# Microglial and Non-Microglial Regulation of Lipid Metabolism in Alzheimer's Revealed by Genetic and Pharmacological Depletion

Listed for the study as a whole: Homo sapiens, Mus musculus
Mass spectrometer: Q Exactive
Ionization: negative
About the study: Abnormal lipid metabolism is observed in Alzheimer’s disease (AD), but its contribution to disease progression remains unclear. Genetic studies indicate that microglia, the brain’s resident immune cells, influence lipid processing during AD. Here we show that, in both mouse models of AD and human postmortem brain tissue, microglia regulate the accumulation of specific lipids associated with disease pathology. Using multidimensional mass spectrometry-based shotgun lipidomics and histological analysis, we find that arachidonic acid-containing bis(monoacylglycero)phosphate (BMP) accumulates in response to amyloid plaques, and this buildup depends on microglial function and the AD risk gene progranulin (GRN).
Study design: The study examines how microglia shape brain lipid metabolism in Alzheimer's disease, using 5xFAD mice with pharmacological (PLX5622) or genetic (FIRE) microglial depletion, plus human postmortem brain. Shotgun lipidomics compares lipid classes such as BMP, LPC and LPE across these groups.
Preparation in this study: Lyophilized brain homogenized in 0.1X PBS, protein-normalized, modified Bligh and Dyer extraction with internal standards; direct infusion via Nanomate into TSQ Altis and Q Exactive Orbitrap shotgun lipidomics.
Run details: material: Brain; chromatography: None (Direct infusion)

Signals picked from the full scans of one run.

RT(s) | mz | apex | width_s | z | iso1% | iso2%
207 | 876.426 | 7.3e4 | 38 | - | - | -
207 | 672.877 | 6.8e4 | 15 | - | - | -
207 | 787.525 | 1.8e5 | 19 | - | - | -
209 | 810.538 | 8.5e4 | 5 | - | - | -
210 | 793.555 | 8.1e4 | 29 | - | - | -
212 | 575.944 | 7.2e4 | 5 | - | - | -
212 | 726.437 | 6.6e4 | 9 | - | - | -
212 | 752.555 | 6.3e4 | 7 | - | - | -
214 | 850.520 | 7.9e4 | 13 | - | - | -
214 | 832.498 | 7.1e4 | 6 | - | - | -
214 | 658.946 | 8.7e4 | 32 | - | - | -
214 | 641.945 | 7.1e4 | 7 | - | - | -
214 | 718.957 | 6.3e4 | 8 | - | - | -
215 | 819.547 | 6.5e4 | 6 | - | - | -
215 | 959.418 | 6.3e4 | 8 | - | - | -
215 | 584.948 | 6.4e4 | 4 | - | - | -
216 | 617.944 | 6.5e4 | 6 | - | - | -
217 | 781.556 | 8.1e4 | 31 | - | - | -
217 | 832.515 | 6.6e4 | 21 | - | - | -
217 | 786.522 | 3.9e5 | 31 | - | - | -
217 | 765.537 | 7.3e4 | 47 | - | - | -
217 | 850.567 | 6.8e4 | 5 | - | - | -
218 | 702.962 | 7.1e4 | 18 | - | - | -
218 | 672.877 | 6.4e4 | 8 | - | - | -
220 | 776.433 | 8.0e4 | 18 | - | - | -
220 | 570.962 | 6.6e4 | 9 | - | - | -
220 | 902.949 | 8.4e4 | 17 | - | - | -
220 | 971.921 | 6.4e4 | 9 | - | - | -
221 | 798.556 | 2.8e5 | 25 | - | - | -
221 | 787.527 | 1.8e5 | 14 | - | - | -
221 | 534.952 | 8.8e4 | 15 | - | - | -
221 | 630.537 | 8.6e4 | 16 | - | - | -
221 | 738.942 | 8.6e4 | 34 | - | - | -
221 | 738.957 | 7.8e4 | 20 | - | - | -
221 | 510.455 | 7.5e4 | 9 | - | - | -
221 | 819.547 | 7.4e4 | 17 | - | - | -
221 | 738.386 | 7.1e4 | 30 | - | - | -
221 | 681.440 | 7.1e4 | 30 | - | - | -
221 | 820.602 | 7.0e4 | 31 | - | - | -
221 | 926.422 | 6.9e4 | 6 | - | - | -
222 | 794.598 | 7.6e4 | 3 | - | - | -
222 | 793.434 | 7.0e4 | 10 | - | - | -
222 | 825.520 | 6.4e4 | 13 | - | - | -
223 | 575.944 | 8.7e4 | 7 | - | - | -
223 | 891.921 | 7.6e4 | 21 | - | - | -
223 | 876.665 | 6.8e4 | 23 | - | - | -
224 | 791.934 | 6.4e4 | 5 | - | - | -
225 | 833.643 | 7.4e4 | 14 | - | - | -
225 | 792.564 | 7.3e4 | 8 | - | - | -
225 | 555.954 | 6.6e4 | 17 | - | - | -
225 | 754.494 | 6.6e4 | 9 | - | - | -
225 | 921.612 | 6.2e4 | 29 | - | - | -
226 | 787.526 | 1.6e5 | 3 | - | - | -
226 | 593.447 | 9.1e4 | 14 | - | - | -
227 | 884.942 | 6.9e4 | 27 | - | - | -
227 | 667.941 | 6.9e4 | 35 | - | - | -
227 | 810.539 | 6.4e4 | 3 | - | - | -
227 | 795.530 | 6.2e4 | 8 | - | - | -
230 | 641.944 | 8.1e4 | 4 | - | - | -
230 | 776.433 | 7.6e4 | 10 | - | - | -
230 | 741.939 | 7.3e4 | 7 | - | - | -
230 | 534.952 | 7.2e4 | 8 | - | - | -
230 | 558.403 | 6.7e4 | 9 | - | - | -
230 | 859.929 | 6.4e4 | 5 | - | - | -
230 | 878.518 | 6.3e4 | 10 | - | - | -
230 | 643.444 | 9.0e4 | 16 | - | - | -
230 | 606.886 | 6.2e4 | 16 | - | - | -
232 | 859.520 | 6.3e4 | 10 | - | - | -
233 | 798.555 | 2.4e5 | 14 | - | - | -
233 | 848.650 | 1.3e5 | 5 | - | - | -
233 | 916.506 | 6.4e4 | 12 | - | - | -
233 | 575.944 | 6.5e4 | 4 | - | - | -
234 | 667.941 | 6.8e4 | 3 | - | - | -
234 | 843.626 | 6.2e4 | 4 | - | - | -
237 | 691.941 | 6.6e4 | 4 | - | - | -
237 | 630.537 | 6.6e4 | 11 | - | - | -
237 | 772.581 | 6.4e4 | 9 | - | - | -
